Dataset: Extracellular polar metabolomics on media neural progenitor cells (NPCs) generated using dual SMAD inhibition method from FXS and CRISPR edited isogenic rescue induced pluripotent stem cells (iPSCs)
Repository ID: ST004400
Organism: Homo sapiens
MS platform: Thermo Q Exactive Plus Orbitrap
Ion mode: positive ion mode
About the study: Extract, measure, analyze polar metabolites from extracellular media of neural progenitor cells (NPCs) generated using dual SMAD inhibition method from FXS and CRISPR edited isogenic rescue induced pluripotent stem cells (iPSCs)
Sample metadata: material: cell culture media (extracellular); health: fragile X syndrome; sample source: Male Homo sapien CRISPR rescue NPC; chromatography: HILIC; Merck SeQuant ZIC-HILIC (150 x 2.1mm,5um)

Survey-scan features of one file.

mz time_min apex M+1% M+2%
117.066 11.80 4.0e4 - -
140.021 11.80 3.9e4 - -
208.165 11.80 3.4e4 - -
278.995 11.82 6.3e4 - -
136.076 11.82 5.5e4 - -
133.101 11.82 3.7e4 - -
335.944 11.84 5.6e4 - -
219.134 11.84 4.7e4 - -
122.060 11.84 4.6e4 - -
453.902 11.84 3.4e4 - -
195.974 11.87 4.1e4 - -
183.028 11.87 3.1e4 - -
71.061 11.89 5.4e4 - -
383.217 11.89 4.3e4 - -
192.098 11.89 3.1e4 - -
128.143 11.92 3.9e4 - -
175.108 11.92 3.8e4 - -
127.106 11.92 3.5e4 - -
207.017 11.94 3.6e4 - -
143.048 11.97 6.6e4 - -
168.102 11.97 5.3e4 - -
225.144 11.97 4.3e4 - -
83.086 11.97 3.9e4 - -
193.122 11.97 3.5e4 - -
400.244 11.99 4.8e4 - -
174.112 11.99 4.5e4 - -
172.112 11.99 4.2e4 - -
378.900 11.99 3.8e4 - -
130.134 11.99 3.8e4 - -
269.211 11.99 3.7e4 - -
154.122 11.99 3.5e4 - -
208.108 11.99 3.4e4 - -
375.937 12.01 1.1e5 - -
140.070 12.01 9.4e4 - -
116.118 12.01 5.0e4 - -
167.093 12.01 4.8e4 - -
157.028 12.01 3.7e4 - -
95.086 12.01 3.0e4 - -
146.137 12.04 4.7e4 - -
128.107 12.04 4.5e4 - -
91.055 12.06 9.8e4 - -
105.106 12.06 7.8e4 - -
129.055 12.06 5.7e4 - -
75.058 12.06 5.6e4 - -
215.157 12.06 4.6e4 - -
123.060 12.06 4.1e4 - -
257.967 12.06 4.1e4 - -
487.889 12.06 3.9e4 - -
150.091 12.06 3.9e4 - -
233.967 12.06 3.8e4 - -
174.076 12.06 3.8e4 - -
197.008 12.09 9.1e4 - -
123.051 12.09 4.6e4 - -
90.080 12.09 4.1e4 - -
140.126 12.09 3.9e4 - -
134.071 12.09 3.1e4 - -
126.103 12.11 3.7e5 - -
208.165 12.11 3.9e4 - -
128.143 12.11 3.8e4 - -
365.206 12.11 3.6e4 - -
240.142 12.11 3.4e4 - -
351.937 12.13 7.7e4 - -
154.050 12.13 3.6e4 - -
88.080 12.13 3.6e4 - -
118.092 12.13 3.6e4 - -
133.079 12.13 3.6e4 - -
190.071 12.13 3.5e4 - -
202.921 12.13 3.0e4 - -
103.087 12.16 4.8e4 - -
195.974 12.16 3.9e4 - -
132.089 12.16 3.6e4 - -
219.105 12.16 3.6e4 - -
268.118 12.18 5.0e4 - -
164.128 12.18 4.5e4 - -
122.086 12.18 3.9e4 - -
100.040 12.18 3.8e4 - -
147.068 12.21 3.9e4 - -
115.050 12.21 3.4e4 - -
156.065 12.23 3.6e4 - -
198.112 12.23 3.2e4 - -
112.039 12.25 4.4e4 - -
259.950 12.25 4.4e4 - -
117.066 12.25 3.8e4 - -
142.134 12.28 6.0e4 - -
94.045 12.28 5.2e4 - -
313.175 12.28 4.8e4 - -
269.211 12.28 4.4e4 - -
208.133 12.28 4.3e4 - -
215.157 12.28 4.2e4 - -
240.180 12.30 5.8e4 - -
148.108 12.30 5.1e4 - -
374.903 12.30 4.3e4 - -
185.165 12.30 4.3e4 - -
163.144 12.30 4.1e4 - -
88.073 12.33 1.0e5 - -
118.082 12.33 9.4e4 - -
105.099 12.33 8.7e4 - -
151.035 12.33 5.4e4 - -
122.077 12.33 4.1e4 - -
168.138 12.33 4.0e4 - -
126.103 12.35 4.1e5 - -
101.060 12.35 4.1e4 - -
222.181 12.37 9.0e4 - -
190.097 12.37 5.2e4 - -
277.061 12.40 1.7e5 - -
238.176 12.40 1.4e5 - -
176.139 12.40 6.9e4 - -
204.123 12.40 5.1e4 - -
192.138 12.42 5.4e4 - -
206.067 12.42 4.5e4 - -
250.176 12.45 1.3e5 - -
269.190 12.45 7.2e4 - -
164.070 12.45 4.4e4 - -
266.207 12.45 4.4e4 - -
116.118 12.45 4.0e4 - -
101.116 12.45 3.9e4 - -
90.080 12.45 3.9e4 - -
250.051 12.47 4.4e5 - -
137.071 12.47 3.1e5 - -
156.042 12.47 2.7e5 - -
337.169 12.47 1.9e5 - -
179.154 12.47 1.5e5 - -
147.119 12.47 1.4e5 - -
255.133 12.47 1.0e5 - -
130.091 12.47 9.9e4 - -
211.144 12.47 9.7e4 - -
212.105 12.47 9.6e4 - -
105.106 12.47 7.7e4 - -
306.217 12.47 7.0e4 - -
208.165 12.47 5.7e4 - -
304.186 12.47 5.7e4 - -
137.107 12.47 5.5e4 - -
232.040 12.47 5.0e4 - -
207.113 12.47 4.7e4 - -
215.102 12.47 4.6e4 - -
133.079 12.47 4.2e4 - -
147.092 12.47 4.2e4 - -
152.107 12.47 3.9e4 - -
234.077 12.49 5.0e5 - -
210.108 12.49 2.8e5 - -
264.191 12.49 1.9e5 - -
183.080 12.49 1.1e5 - -
285.069 12.49 1.0e5 - -
328.207 12.49 7.0e4 - -
213.171 12.49 6.4e4 - -
228.119 12.49 6.1e4 - -
439.275 12.49 5.1e4 - -
191.077 12.52 4.5e5 - -
358.200 12.52 4.5e5 18 -
280.186 12.52 4.0e5 - -
363.046 12.52 2.4e5 - -
316.190 12.52 1.6e5 - -
251.135 12.52 1.5e5 - -
173.128 12.52 1.5e5 - -
101.108 12.52 1.4e5 - -
331.165 12.52 9.4e4 - -
217.166 12.52 7.4e4 - -
359.163 12.52 6.8e4 - -
188.139 12.52 6.4e4 - -
212.084 12.52 6.1e4 - -
225.052 12.52 5.6e4 - -
293.218 12.52 5.2e4 - -
353.147 12.52 5.0e4 - -
195.134 12.52 4.2e4 - -
174.112 12.52 4.1e4 - -
169.094 12.54 2.5e5 - -
413.164 12.54 1.2e5 - -
160.181 12.54 1.0e5 - -
112.112 12.54 9.3e4 - -
225.144 12.54 7.6e4 - -
385.028 12.54 7.0e4 - -
246.181 12.54 6.0e4 - -
435.146 12.54 4.5e4 - -
268.186 12.57 4.9e5 - -
126.103 12.57 4.3e5 - -
315.187 12.57 3.2e5 - -
112.076 12.57 1.6e5 - -
209.074 12.57 1.5e5 - -
82.066 12.57 1.2e5 - -
358.218 12.57 8.8e4 - -
225.123 12.57 7.8e4 - -
267.112 12.57 6.8e4 - -
127.050 12.57 6.2e4 - -
317.185 12.57 5.6e4 - -
246.133 12.57 5.0e4 - -
163.144 12.57 4.8e4 - -
477.270 12.57 4.7e4 - -
282.202 12.59 1.7e5 - -
226.086 12.59 1.6e5 - -
252.191 12.59 1.3e5 - -
142.051 12.59 7.0e4 - -
209.128 12.59 4.4e4 - -
122.060 12.59 4.1e4 - -
106.099 12.62 1.2e5 - -
212.105 12.62 9.6e4 - -
140.070 12.62 8.9e4 - -
103.123 12.62 8.6e4 - -
147.168 12.62 5.8e4 - -
200.092 12.62 5.7e4 - -
502.998 12.62 4.5e4 - -
